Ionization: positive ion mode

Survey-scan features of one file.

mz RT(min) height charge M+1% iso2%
189.066 3.20 2.6e2 - - -
593.147 3.21 1.5e2 - - -
307.153 3.23 1.7e2 1 21 -
561.199 3.26 4.6e2 1 31 -
359.207 3.31 1.1e2 - - -
231.162 3.35 3.0e2 - - -
693.020 3.47 8.1e1 - - -
611.113 3.50 8.2e1 1 30 -
613.076 3.59 1.6e2 - - -
581.097 3.60 4.9e3 - - -
582.108 3.60 1.8e3 1 28 -
693.021 3.60 2.6e2 1 31 -
563.098 3.60 1.0e2 - - -
580.096 3.60 9.1e1 - - -
436.148 3.62 1.1e2 - - -
177.052 3.64 2.1e2 1 16 -
401.137 3.70 1.4e2 - - -
595.121 3.78 1.8e2 - - -
1214.078 3.79 1.4e2 - - -
265.144 3.79 1.2e2 - - -
1161.182 3.80 2.8e2 1 70 21
1741.259 3.80 2.3e2 1 95 -
563.093 3.80 2.2e2 1 34 12
613.093 3.80 1.9e2 1 28 -
1215.098 3.80 1.4e2 - - -
608.061 3.80 9.2e1 1 42 15
603.087 3.80 8.4e1 - - -
582.109 3.81 3.9e3 1 36 9
580.098 3.81 2.5e2 - - -
579.091 3.81 1.8e2 - - -
406.140 3.84 1.5e2 - - -
581.097 3.86 4.9e3 - - -
245.177 3.86 2.6e2 - - -
547.105 3.88 1.3e2 - - -
568.111 3.89 1.2e2 - - -
565.106 3.90 3.9e3 1 49 14
233.077 3.90 1.4e2 - - -
209.148 3.92 1.4e2 1 14 -
612.116 3.92 2.8e3 1 31 -
449.078 3.92 2.2e2 - - -
643.095 3.92 1.2e2 - - -
665.023 3.92 1.1e2 1 36 -
1274.116 3.92 8.3e1 - - -
610.106 3.93 1.6e2 - - -
664.018 3.93 1.4e2 - - -
515.105 3.93 8.9e1 - - -
727.151 3.97 1.8e2 - - -
595.119 4.00 1.9e2 1 38 15
652.755 4.03 1.4e2 2 63 -
587.089 4.05 9.8e1 - - -
566.111 4.06 4.8e3 1 36 -
1129.189 4.06 3.3e2 - - -
1694.280 4.06 2.7e2 - - -
565.802 4.06 9.1e1 - - -
1131.188 4.06 8.6e1 - - -
547.102 4.07 4.3e2 1 32 -
566.816 4.07 1.1e2 - - -
956.043 4.08 1.1e2 - - -
340.053 4.08 7.7e2 - - -
341.061 4.08 1.8e2 - - -
727.140 4.08 9.9e1 - - -
957.035 4.08 9.8e1 - - -
437.962 4.08 9.5e1 - - -
730.992 4.08 9.1e1 - - -
611.118 4.10 1.6e2 1 32 -
611.111 4.11 1.4e2 - - -
450.081 4.12 5.6e2 - - -
151.039 4.12 8.6e1 - - -
565.094 4.16 5.5e3 - - -
566.113 4.16 2.5e3 1 28 -
547.105 4.16 2.4e2 - - -
587.085 4.16 9.8e1 - - -
1129.200 4.16 8.4e1 - - -
181.045 4.19 1.0e2 - - -
596.122 4.21 6.7e2 - - -
237.182 4.25 1.1e2 - - -
648.026 4.28 1.5e2 - - -
649.030 4.28 1.3e2 - - -
596.123 4.29 3.0e3 1 30 8
433.085 4.29 2.9e2 1 23 -
1242.114 4.29 1.1e2 - - -
617.098 4.29 1.0e2 - - -
480.187 4.34 8.2e2 1 30 -
179.068 4.38 1.5e2 - - -
757.129 4.39 6.2e3 1 36 12
787.137 4.41 6.4e3 1 37 12
819.115 4.41 8.8e1 - - -
626.132 4.42 2.7e3 1 30 8
482.204 4.42 7.7e2 1 28 7
625.119 4.43 5.9e3 - - -
678.030 4.43 1.0e2 - - -
535.103 4.45 6.5e2 - - -
480.188 4.46 7.4e2 1 28 -
482.205 4.50 4.8e2 1 33 -
595.125 4.52 2.1e2 - - -
683.088 4.52 1.5e3 1 30 -
653.083 4.52 1.5e2 - - -
715.072 4.53 9.8e1 - - -
433.084 4.56 3.8e2 1 28 -
347.147 4.62 1.0e2 - - -
158.961 4.62 8.9e1 - - -
669.113 4.64 9.9e1 - - -
503.152 4.65 1.1e3 1 33 8
311.112 4.65 3.3e2 - - -
341.121 4.65 2.8e2 - - -
323.111 4.65 2.5e2 1 18 -
538.193 4.65 2.0e2 1 35 -
520.156 4.65 1.4e2 - - -
358.123 4.65 1.1e2 - - -
543.140 4.65 9.6e1 - - -
757.132 4.67 3.6e2 1 38 -
787.139 4.68 1.9e2 - - -
147.043 4.68 3.0e2 1 11 -
165.053 4.68 8.0e1 1 13 -
463.092 4.71 3.8e2 1 26 8
449.078 4.74 1.7e2 - - -
339.056 4.74 1.6e2 - - -
321.047 4.77 1.7e2 - - -
285.157 4.79 2.4e2 - - -
487.181 4.79 1.3e2 - - -
447.191 4.79 8.7e1 - - -
595.118 4.83 8.7e1 - - -
802.157 4.85 3.5e3 1 31 8
147.044 4.85 1.5e2 - - -
177.051 4.85 1.7e2 - - -
744.148 4.85 1.2e2 - - -
741.140 4.86 3.9e3 1 37 -
331.062 4.86 7.5e2 - - -
493.097 4.86 7.2e2 1 28 -
332.071 4.86 1.5e2 - - -
772.149 4.88 4.1e3 1 33 8
825.060 4.88 1.1e2 - - -
793.128 4.89 9.6e1 - - -
385.103 4.90 9.8e1 - - -
655.135 4.91 4.9e2 - - -
347.059 4.91 1.5e2 - - -
509.093 4.91 9.7e1 - - -
515.117 4.95 2.3e2 1 28 -
158.960 4.97 1.1e2 - - -
285.158 5.00 8.1e1 - - -
639.139 5.03 1.5e3 1 31 11
569.274 5.03 9.9e1 2 79 -
609.135 5.07 1.0e2 - - -
578.121 5.09 2.0e2 - - -
577.110 5.10 7.6e2 1 32 8
625.126 5.12 5.8e2 - - -
741.139 5.12 5.0e2 - - -
569.145 5.13 9.6e1 - - -
801.152 5.15 2.0e2 1 44 -
771.148 5.17 4.5e2 1 46 -
639.147 5.18 8.9e1 - - -
353.065 5.23 4.3e2 - - -
859.115 5.26 1.2e3 1 43 -
493.086 5.29 4.1e3 1 42 -
985.169 5.29 1.0e3 1 44 17
495.107 5.29 5.0e2 - - -
1038.069 5.29 9.8e1 - - -
331.066 5.29 8.6e1 - - -
331.062 5.30 1.1e2 - - -
492.089 5.30 1.1e2 - - -
829.111 5.30 1.0e2 1 44 -
1039.092 5.30 8.4e1 - - -
588.033 5.30 8.3e1 1 22 -
214.174 5.33 1.5e2 - - -
659.143 5.47 1.4e2 - - -
744.151 5.50 1.1e2 - - -
832.163 5.51 2.1e2 - - -
493.099 5.52 5.5e2 1 22 -
745.134 5.52 2.1e2 1 42 -
719.156 5.53 7.9e2 1 38 11
689.150 5.53 5.8e2 1 37 -
515.118 5.53 2.5e2 1 27 -
754.193 5.53 1.2e2 - - -
759.140 5.54 8.0e1 - - -
659.142 5.64 2.0e2 - - -
660.154 5.64 9.3e1 - - -
719.155 5.65 9.6e1 - - -
771.183 5.67 8.2e1 - - -
801.153 5.67 5.7e2 1 39 17
567.127 5.69 1.4e2 - - -
689.151 5.72 6.1e2 1 41 -
771.151 5.74 9.2e1 - - -
411.011 5.78 5.9e2 1 25 11
331.064 5.78 9.4e1 - - -
579.091 5.81 1.2e2 - - -
557.121 5.83 2.4e2 - - -
211.126 6.00 3.0e2 - - -
659.143 6.08 1.9e2 1 39 -
689.151 6.14 1.8e2 1 35 16
823.275 6.23 9.6e1 - - -
342.294 6.23 7.9e1 - - -
689.152 6.30 9.5e1 - - -
761.163 6.41 1.2e3 1 41 11
557.122 6.41 5.8e2 1 33 10
796.197 6.41 2.9e2 1 44 17
801.152 6.41 2.0e2 - - -
873.101 6.41 8.8e1 1 54 -
158.961 6.87 1.2e2 - - -
497.112 7.03 1.2e2 - - -
331.061 7.09 6.9e2 - - -
332.071 7.09 1.7e2 1 19 -
527.114 7.11 3.4e2 1 31 -
679.385 7.15 1.1e2 1 47 -
293.194 7.16 6.8e2 - - -
681.361 7.16 2.2e2 1 37 -
294.201 7.16 1.8e2 - - -
383.127 7.16 1.4e2 1 28 64
715.325 7.16 1.1e2 - - -
266.050 7.16 9.4e1 - - -
275.183 7.17 9.7e2 - - -
710.310 7.17 8.7e2 - - -
351.192 7.17 7.7e2 - - -
711.314 7.17 6.4e2 1 37 48
195.131 7.17 3.0e2 - - -
352.200 7.17 2.0e2 - - -
681.353 7.17 1.8e2 1 47 -
715.314 7.17 1.4e2 - - -
385.133 7.17 9.0e1 - - -
364.113 7.18 2.2e2 - - -
149.133 7.18 1.1e2 - - -
257.178 7.18 8.0e1 - - -
158.961 7.25 1.3e2 - - -
527.115 7.31 1.8e2 - - -
158.961 7.47 1.3e2 - - -
165.127 7.53 8.4e1 - - -
353.207 7.59 7.1e2 - - -
295.210 7.59 6.8e2 1 20 4
195.132 7.59 3.9e2 1 20 -
366.125 7.59 9.8e1 - - -
387.148 7.59 9.1e1 - - -
177.125 7.59 7.9e1 - - -
715.344 7.59 5.8e2 1 36 51
277.202 7.59 4.1e2 1 24 -
354.216 7.59 1.7e2 - - -
385.145 7.59 1.4e2 - - -
719.342 7.59 1.3e2 - - -
507.332 7.59 1.3e2 - - -
213.144 7.59 1.0e2 - - -
685.392 7.60 1.8e2 - - -
366.131 7.60 1.1e2 - - -
714.339 7.61 7.6e2 - - -
149.132 7.61 1.7e2 1 15 -
266.050 7.61 1.1e2 - - -
598.268 7.65 1.2e2 - - -
179.138 7.69 4.1e2 1 17 -
279.081 7.69 1.1e2 - - -
161.129 7.70 3.2e2 1 14 -
482.198 7.70 2.5e2 1 47 -
197.148 7.70 1.2e2 - - -
269.071 7.70 1.1e2 1 20 68
238.055 7.71 1.0e2 - - -
549.265 7.93 3.0e2 - - -
567.275 7.94 1.3e2 - - -
301.239 7.95 8.0e1 - - -
638.186 8.01 8.1e1 - - -
158.961 8.10 1.4e2 - - -
433.218 9.02 8.2e1 - - -
387.154 9.07 7.3e2 1 28 5
409.136 9.07 2.0e2 1 28 -
418.197 9.07 1.4e2 - - -
404.178 9.07 8.3e1 - - -
432.210 9.08 2.9e2 1 29 -
105.074 9.08 9.6e1 - - -
433.209 9.19 8.4e1 - - -
158.960 9.43 1.0e2 - - -
158.961 9.92 9.8e1 - - -
158.961 10.17 8.3e1 1 16 -
337.218 10.20 7.9e1 - - -
497.274 10.25 1.9e2 - - -
730.226 10.25 1.5e2 1 65 -
354.252 10.25 1.3e2 - - -
659.310 10.26 2.0e2 1 36 -
497.276 10.26 1.9e2 1 33 -
367.127 10.26 1.1e2 - - -
695.347 10.26 9.4e1 1 32 -
701.292 10.26 8.4e1 - - -
261.211 10.27 9.0e1 - - -
730.218 10.31 1.1e2 - - -
519.287 10.42 2.3e2 - - -
520.241 10.44 1.3e2 - - -
367.123 10.44 9.7e1 - - -
694.343 10.46 2.6e2 - - -
699.297 10.47 5.5e2 1 36 17
353.248 10.47 5.3e2 1 25 -
261.210 10.47 1.1e2 1 26 -
730.226 10.48 1.6e2 1 62 -
335.240 10.55 1.2e2 - - -
476.243 10.59 3.1e2 1 28 -
518.284 10.63 8.7e2 1 30 -
700.307 10.65 9.2e1 - - -
700.301 10.72 1.0e2 - - -
730.222 10.72 9.3e1 1 52 -
278.205 10.90 1.0e2 - - -
277.202 10.92 4.5e2 1 23 -
527.197 11.05 8.0e1 1 33 -
487.211 11.06 7.9e1 - - -
333.224 11.07 3.8e2 1 26 -
505.225 11.08 1.1e2 - - -
478.257 11.15 8.9e2 1 30 -
337.257 11.18 8.4e1 - - -
520.296 11.20 2.1e3 1 33 7
579.237 11.24 1.9e2 - - -
333.222 11.26 3.2e2 - - -
505.217 11.26 9.9e1 - - -
497.276 11.29 1.2e2 1 29 -
537.263 11.30 2.9e2 1 34 -
354.256 11.30 8.3e1 1 34 -
337.258 11.32 9.3e1 1 32 -
479.261 11.42 2.3e2 1 20 -
487.207 11.42 8.1e1 - - -
335.239 11.44 2.2e2 1 29 -
532.309 11.53 1.2e2 - - -
537.263 11.55 4.6e2 1 28 -
353.248 11.55 4.2e2 1 25 -
261.211 11.56 8.7e1 - - -
337.257 11.64 1.4e2 - - -
579.244 11.67 8.1e1 1 32 -
279.219 11.73 2.4e2 - - -
337.253 11.82 1.0e2 - - -
433.209 11.99 9.1e1 - - -
335.243 12.01 1.8e2 1 27 -
454.260 12.08 4.6e2 1 24 -
277.170 12.11 1.0e2 - - -
496.301 12.13 1.3e3 1 30 -
498.317 12.13 1.1e2 - - -
522.316 12.21 4.9e2 1 33 8
522.317 12.51 3.3e2 1 30 -
337.257 12.88 2.0e2 1 27 -
742.411 12.98 8.0e1 - - -
747.364 12.99 1.4e2 - - -
531.366 13.01 1.4e2 - - -
711.413 13.01 9.0e1 1 54 -
873.439 13.03 8.2e1 - - -
895.418 13.08 1.2e2 - - -
545.343 13.10 2.3e2 1 40 -
353.249 13.14 1.7e2 - - -
457.199 13.23 8.5e1 - - -
435.222 13.25 8.8e1 - - -
417.214 13.27 1.4e2 - - -
337.255 13.28 3.6e2 - - -
353.250 13.37 9.0e1 - - -
270.084 13.48 8.4e1 - - -
483.234 13.50 1.3e2 - - -
893.408 13.55 8.6e1 - - -
539.150 13.56 1.6e2 - - -
337.258 13.56 8.9e1 - - -
465.229 13.57 3.4e2 1 28 -
311.240 13.58 7.8e2 - - -
483.240 13.60 1.3e2 - - -
965.445 13.61 1.2e2 - - -
447.220 13.62 2.5e2 1 33 -
312.246 13.62 2.0e2 - - -
302.965 13.62 8.1e1 - - -
505.217 13.63 2.7e2 - - -
539.153 13.63 1.6e2 - - -
270.085 13.64 8.7e1 - - -
745.350 13.68 9.4e1 - - -
336.312 13.74 1.1e2 - - -
465.235 13.77 1.5e2 - - -
524.333 13.80 1.1e2 1 39 -
139.989 14.03 9.5e1 - - -
263.225 14.07 3.1e2 - - -
337.257 14.07 2.8e2 1 24 -
355.264 14.07 2.1e2 - - -
245.219 14.08 1.0e2 1 28 -
352.303 14.12 1.6e2 1 23 -
337.131 14.15 1.6e2 1 23 -
279.215 14.16 7.7e2 - - -
335.134 14.16 3.3e2 - - -
280.225 14.16 1.9e2 - - -
740.858 14.21 8.8e1 - - -
711.408 14.21 6.5e2 1 44 13
739.363 14.21 1.9e2 2 74 -
756.455 14.21 1.6e2 - - -
271.073 14.21 9.6e1 - - -
707.341 14.21 8.2e1 - - -
733.386 14.22 1.6e3 1 43 13
531.363 14.22 1.1e3 1 40 10
549.374 14.22 5.2e2 1 38 12
497.275 14.22 2.6e2 1 29 -
335.241 14.22 1.8e2 - - -
693.399 14.22 1.0e2 1 57 -
728.433 14.23 2.6e2 1 39 -
384.169 14.23 2.1e2 2 50 -
693.391 14.23 9.4e1 - - -
813.317 14.28 1.1e2 - - -
271.180 14.28 8.6e1 - - -
615.352 14.30 1.5e2 - - -
263.227 14.30 1.4e2 1 17 -
337.253 14.30 1.1e2 - - -
355.261 14.30 8.6e1 - - -
600.367 14.31 2.1e3 1 54 16
599.362 14.31 4.4e2 - - -
617.369 14.31 3.8e2 1 37 -
633.364 14.31 3.4e2 1 46 -
583.369 14.31 2.2e2 1 52 -
581.355 14.31 1.2e2 1 49 -
672.372 14.31 1.1e2 1 58 -
616.362 14.32 1.9e2 - - -
465.229 14.55 2.5e2 - - -
